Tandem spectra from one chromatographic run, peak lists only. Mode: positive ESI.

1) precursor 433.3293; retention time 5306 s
mz: 98.9838; 123.0408; 149.0226; 167.0325; 208.9521; 210.9490; 212.9457; 238.9993; 320.9182; 322.9149
int: 100; 1; 50; 2; 14; 16; 2; 5; 1; 1

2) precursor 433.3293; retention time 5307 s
mz: 85.1016; 127.0281; 141.0482; 148.9549; 275.0472; 289.0676; 293.2006; 307.1535; 320.8913; 322.8846
int: 29; 57; 63; 20; 93; 100; 26; 24; 48; 39

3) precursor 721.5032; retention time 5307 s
mz: 123.0409; 139.8791; 181.0819; 184.0724; 185.0758; 195.0999; 334.8188; 448.1474; 579.2546; 586.3666
int: 7; 6; 8; 100; 14; 7; 6; 6; 6; 6

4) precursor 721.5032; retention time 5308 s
mz: 184.0802; 325.2987; 483.4014; 605.4928; 633.4802; 661.5979; 663.6725; 675.5841; 703.0217; 703.7780
int: 23; 22; 24; 23; 26; 76; 26; 32; 48; 100

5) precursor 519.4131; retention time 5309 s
mz: 253.1664; 255.1432; 313.1987; 445.2188; 459.2927; 461.3032; 474.3463; 500.5248; 501.4154; 502.3687
int: 12; 11; 12; 18; 36; 22; 14; 11; 100; 16

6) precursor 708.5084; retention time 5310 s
mz: 430.7918; 439.2018; 448.8031; 495.2634; 514.8856; 516.9030; 540.8843; 551.3260; 607.3875; 622.8041
int: 7; 18; 30; 100; 21; 8; 7; 54; 10; 11

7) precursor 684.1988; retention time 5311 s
mz: 149.0441; 221.0832; 225.0418; 239.0935; 285.0082; 299.0597; 341.0163; 355.0681; 359.0269; 429.0862
int: 28; 34; 26; 16; 23; 15; 67; 55; 100; 32

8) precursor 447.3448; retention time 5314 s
mz: 85.0945; 99.0765; 141.0786; 148.9871; 167.0273; 287.9220; 289.0859; 307.1350; 429.4674; 431.1347
int: 15; 15; 68; 6; 1; 3; 100; 29; 1; 3

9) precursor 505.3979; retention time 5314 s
mz: 343.2142; 359.3933; 375.2652; 417.4771; 445.4161; 447.1089; 460.2793; 469.4623; 487.5475; 488.4091
int: 8; 9; 10; 10; 44; 24; 11; 12; 100; 22

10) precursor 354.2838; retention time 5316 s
mz: 103.0609; 175.0838; 294.1563; 337.2500
int: 100; 71; 1; 30

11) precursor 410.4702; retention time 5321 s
mz: 216.9122; 350.1999; 351.3382; 352.2458; 365.3249; 374.2643; 375.3389; 392.3249; 393.2656; 410.4643
int: 11; 5; 2; 2; 2; 2; 2; 13; 9; 100

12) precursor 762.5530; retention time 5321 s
mz: 100.1118; 124.9991; 184.0724; 185.0760; 186.0766; 495.2635; 551.3256; 607.3876; 663.4537
int: 100; 2; 85; 4; 2; 8; 14; 9; 2

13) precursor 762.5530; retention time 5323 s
mz: 184.0175; 507.2658; 577.6477; 607.4781; 663.4810; 664.4434; 702.6399; 704.7653; 744.7493; 745.7520
int: 16; 2; 3; 9; 100; 4; 5; 2; 8; 3

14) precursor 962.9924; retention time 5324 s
mz: 817.8235; 881.1910; 888.6587; 901.0132; 902.8052; 903.6697; 904.9167; 927.7792; 944.7754; 945.8304
int: 21; 18; 18; 18; 27; 18; 70; 38; 92; 100

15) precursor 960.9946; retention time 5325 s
mz: 697.5927; 756.5991; 887.1427; 900.8000; 902.8120; 903.9575; 915.2855; 925.8385; 942.9537; 943.9025
int: 7; 11; 8; 16; 13; 8; 6; 43; 28; 100

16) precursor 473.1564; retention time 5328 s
mz: 103.0750; 116.9676; 123.0409; 195.0350; 237.0817; 255.1193; 267.1190; 296.9408; 361.1552; 417.2183
int: 19; 18; 9; 100; 42; 8; 9; 14; 11; 11

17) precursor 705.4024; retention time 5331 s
mz: 181.0821; 184.0724; 197.0767; 255.1194; 259.0638; 384.0600; 453.2188; 469.3250; 512.8936; 579.3594
int: 7; 26; 6; 7; 100; 4; 10; 25; 4; 11

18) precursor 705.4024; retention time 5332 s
mz: 183.9850; 259.0431; 469.3571; 559.5041; 573.4814; 579.4771; 617.4274; 645.5027; 647.4948; 687.6248
int: 4; 53; 100; 4; 3; 8; 4; 12; 4; 14

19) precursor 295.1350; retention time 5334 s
mz: 123.0763; 177.1073; 193.1761; 221.2138; 235.1611; 237.1101; 249.2072; 259.2391; 276.3364; 277.2354
int: 10; 5; 5; 5; 14; 100; 9; 11; 5; 76

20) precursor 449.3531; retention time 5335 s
mz: 85.0867; 141.0172; 142.0712; 289.2134; 290.1106; 291.0767; 308.1618; 309.1241; 389.2167; 431.2935
int: 28; 91; 67; 35; 97; 100; 32; 40; 42; 82

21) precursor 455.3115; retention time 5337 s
mz: 209.0891; 267.1752; 315.2131; 325.1490; 329.1776; 381.2924; 395.2815; 397.2229; 437.2195; 438.3424
int: 22; 23; 26; 39; 32; 21; 32; 20; 100; 43

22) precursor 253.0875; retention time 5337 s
mz: 100.1119; 108.9261; 109.1008; 116.9676; 126.9366; 132.9624; 150.9727; 168.9832; 179.0671; 211.0298
int: 7; 69; 4; 7; 14; 21; 6; 100; 6; 21

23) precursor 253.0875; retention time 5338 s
mz: 122.9828; 137.0883; 168.9873; 179.0998; 192.9902; 195.0282; 207.1595; 210.9632; 217.1331; 235.1322
int: 5; 5; 8; 5; 18; 14; 8; 100; 14; 70

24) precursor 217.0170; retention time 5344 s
mz: 155.1112; 157.0658; 158.0217; 161.1367; 173.0355; 174.0287; 175.1093; 176.0399; 199.1033; 200.1977
int: 41; 80; 25; 13; 79; 16; 17; 45; 100; 30

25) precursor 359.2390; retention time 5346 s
mz: 211.1785; 271.1849; 285.1999; 296.2268; 299.1642; 301.2021; 313.2622; 314.1547; 341.3185; 342.2787
int: 13; 29; 17; 14; 26; 16; 13; 22; 100; 43

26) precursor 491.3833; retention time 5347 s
mz: 392.3797; 403.2058; 417.2995; 431.3511; 433.3259; 435.2141; 447.4095; 455.3371; 473.3214; 474.3513
int: 10; 22; 12; 42; 12; 9; 7; 8; 100; 20

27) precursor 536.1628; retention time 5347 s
mz: 149.0442; 167.0546; 221.0831; 281.0499; 299.0605; 326.9640; 344.9749; 359.0268; 415.0349; 417.8556
int: 67; 13; 12; 73; 100; 9; 36; 13; 18; 17

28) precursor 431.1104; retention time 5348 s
mz: 98.9839; 208.9520; 210.9491; 227.0411; 311.2935; 316.9244; 318.9205; 320.9185; 343.0146; 361.0245
int: 100; 32; 16; 2; 2; 8; 3; 4; 4; 6

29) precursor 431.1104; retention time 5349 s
mz: 208.9147; 210.9090; 237.0016; 318.8975; 320.8806; 321.8943; 342.9836; 371.1370; 413.2884; 414.2663
int: 15; 11; 60; 49; 100; 5; 22; 9; 24; 6

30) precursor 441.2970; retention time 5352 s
mz: 253.0934; 269.1610; 283.1553; 311.2216; 315.1913; 367.1958; 381.2009; 383.2749; 423.2975; 424.3349
int: 22; 25; 47; 30; 20; 21; 52; 21; 100; 36

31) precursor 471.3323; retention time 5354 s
mz: 237.0808; 271.1660; 331.1679; 339.2099; 383.2288; 397.2768; 411.1970; 413.1757; 453.2863; 454.2343
int: 25; 42; 32; 24; 25; 35; 63; 36; 100; 37

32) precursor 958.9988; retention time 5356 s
mz: 688.6929; 768.1957; 812.7006; 884.7883; 896.9097; 898.8546; 899.6528; 900.8784; 940.9104; 942.0033
int: 24; 23; 23; 37; 28; 99; 40; 86; 100; 45

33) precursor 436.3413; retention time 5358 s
mz: 100.0632; 323.0874; 324.1086; 376.2952; 377.2838; 378.2934; 391.2373; 401.1330; 418.3897; 419.3977
int: 22; 5; 3; 5; 4; 3; 100; 4; 17; 9

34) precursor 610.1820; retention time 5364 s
mz: 149.0442; 221.0834; 239.0938; 281.0499; 283.2623; 285.0086; 299.0607; 344.9753; 355.0684; 400.9835
int: 48; 61; 27; 32; 26; 100; 47; 18; 93; 26

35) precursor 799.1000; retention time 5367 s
mz: 683.6003; 725.6085; 738.8925; 739.6333; 740.6757; 741.6443; 755.0580; 755.8738; 780.7476; 781.6847
int: 14; 16; 17; 82; 37; 21; 17; 19; 70; 100

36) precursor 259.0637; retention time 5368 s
mz: 151.0635; 156.9835; 185.1942; 199.1711; 201.2400; 215.1534; 216.1605; 217.0600; 241.0897; 242.1345
int: 16; 21; 14; 44; 22; 29; 16; 66; 100; 25

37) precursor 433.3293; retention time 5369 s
mz: 98.9838; 123.0412; 123.0804; 149.0226; 208.9518; 210.9491; 212.9466; 238.9981; 320.9176; 393.6572
int: 100; 2; 1; 50; 13; 17; 2; 6; 1; 1

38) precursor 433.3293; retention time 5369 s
mz: 127.0652; 141.0624; 148.9623; 275.0229; 289.0331; 293.1169; 307.0838; 320.8611; 322.9029; 415.3150
int: 55; 60; 18; 97; 100; 31; 26; 47; 32; 19

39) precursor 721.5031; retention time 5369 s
mz: 100.1115; 123.0418; 137.0546; 146.0626; 184.0723; 215.2043; 319.8514; 376.4168; 447.4716; 531.2747
int: 14; 8; 7; 7; 100; 7; 7; 7; 8; 7

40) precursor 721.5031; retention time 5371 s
mz: 184.0150; 589.4704; 633.4607; 647.4142; 661.4650; 676.7042; 685.7217; 702.8976; 703.5969; 704.7554
int: 20; 16; 18; 19; 100; 26; 20; 27; 99; 18

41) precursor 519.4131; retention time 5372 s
mz: 313.1079; 387.2079; 431.2599; 445.3343; 459.3280; 461.3525; 473.5073; 500.6586; 501.4619; 502.4413
int: 15; 14; 17; 23; 46; 31; 14; 16; 100; 20

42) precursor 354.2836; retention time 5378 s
mz: 103.0880; 119.0317; 175.0954; 294.1817; 335.3282; 336.3985; 337.2564
int: 100; 1; 70; 1; 1; 8; 27

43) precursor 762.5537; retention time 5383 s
mz: 100.1119; 124.9996; 184.0725; 185.0759; 186.0766; 495.2633; 551.3270; 607.3889; 663.4530
int: 100; 1; 79; 4; 1; 8; 14; 10; 2

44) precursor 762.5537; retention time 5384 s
mz: 184.0315; 185.0449; 607.4995; 663.5071; 664.8352; 702.5217; 726.6783; 743.8583; 744.6444; 745.7740
int: 19; 3; 10; 100; 3; 3; 3; 5; 10; 6

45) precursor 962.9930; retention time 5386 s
mz: 831.7006; 888.8564; 902.6251; 903.6108; 905.0598; 927.8690; 931.5636; 945.0496; 945.9147; 947.1132
int: 15; 16; 22; 21; 60; 27; 19; 42; 100; 15

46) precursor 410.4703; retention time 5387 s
mz: 217.0798; 349.7287; 350.4214; 351.2274; 352.2994; 365.3330; 369.1404; 374.3326; 392.3185; 393.3300
int: 60; 11; 25; 11; 11; 13; 9; 10; 100; 56

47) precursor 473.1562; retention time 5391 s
mz: 103.0750; 116.9673; 123.0411; 195.0349; 209.0767; 237.0819; 267.1192; 296.9413; 361.1566; 417.2153
int: 15; 16; 6; 100; 8; 33; 11; 12; 6; 12

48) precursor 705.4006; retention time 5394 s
mz: 123.0413; 137.0572; 181.0821; 184.0724; 195.0982; 259.0636; 269.1401; 453.2150; 469.3268; 579.3585
int: 8; 6; 10; 30; 5; 100; 5; 11; 22; 12

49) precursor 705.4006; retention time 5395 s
mz: 259.0183; 469.3532; 501.4416; 579.3800; 631.4302; 645.4396; 647.5204; 686.6797; 687.6937; 688.6493
int: 46; 100; 3; 5; 3; 6; 4; 3; 12; 3

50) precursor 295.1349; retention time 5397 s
mz: 123.0322; 149.0815; 207.0915; 221.1766; 235.1599; 237.0338; 253.1815; 259.2471; 277.1296; 278.1714
int: 6; 7; 7; 7; 18; 100; 6; 12; 82; 9

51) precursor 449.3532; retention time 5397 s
mz: 100.1117; 109.1012; 111.1171; 123.1167; 149.0223; 150.0265; 361.3030; 389.2300; 431.3199; 449.3574
int: 4; 5; 3; 5; 7; 4; 3; 5; 5; 100

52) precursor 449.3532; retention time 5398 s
mz: 141.1215; 142.0770; 143.0653; 289.1357; 290.1130; 291.1233; 308.1536; 309.2714; 389.2293; 431.3855
int: 78; 59; 16; 49; 100; 88; 24; 31; 37; 78

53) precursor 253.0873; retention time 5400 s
mz: 100.1118; 108.9261; 116.9676; 126.9365; 132.9623; 150.9730; 168.9832; 179.0669; 211.0298; 235.1664
int: 4; 45; 5; 10; 15; 5; 100; 6; 25; 4

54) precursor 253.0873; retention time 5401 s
mz: 137.1413; 168.9590; 179.1274; 193.0135; 195.0909; 207.1766; 210.9780; 217.2233; 235.1908; 236.1829
int: 4; 8; 6; 18; 17; 4; 100; 9; 56; 5

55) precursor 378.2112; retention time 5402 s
mz: 115.0103; 248.1180; 290.2287; 318.1709; 319.1958; 342.4092; 343.2493; 359.3586; 360.2410; 361.2563
int: 12; 18; 14; 30; 22; 15; 15; 25; 100; 75

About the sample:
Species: Mus musculus
Mass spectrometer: LTQ Orbitrap Velos Pro
Material: lung
Time: 2 days
Method: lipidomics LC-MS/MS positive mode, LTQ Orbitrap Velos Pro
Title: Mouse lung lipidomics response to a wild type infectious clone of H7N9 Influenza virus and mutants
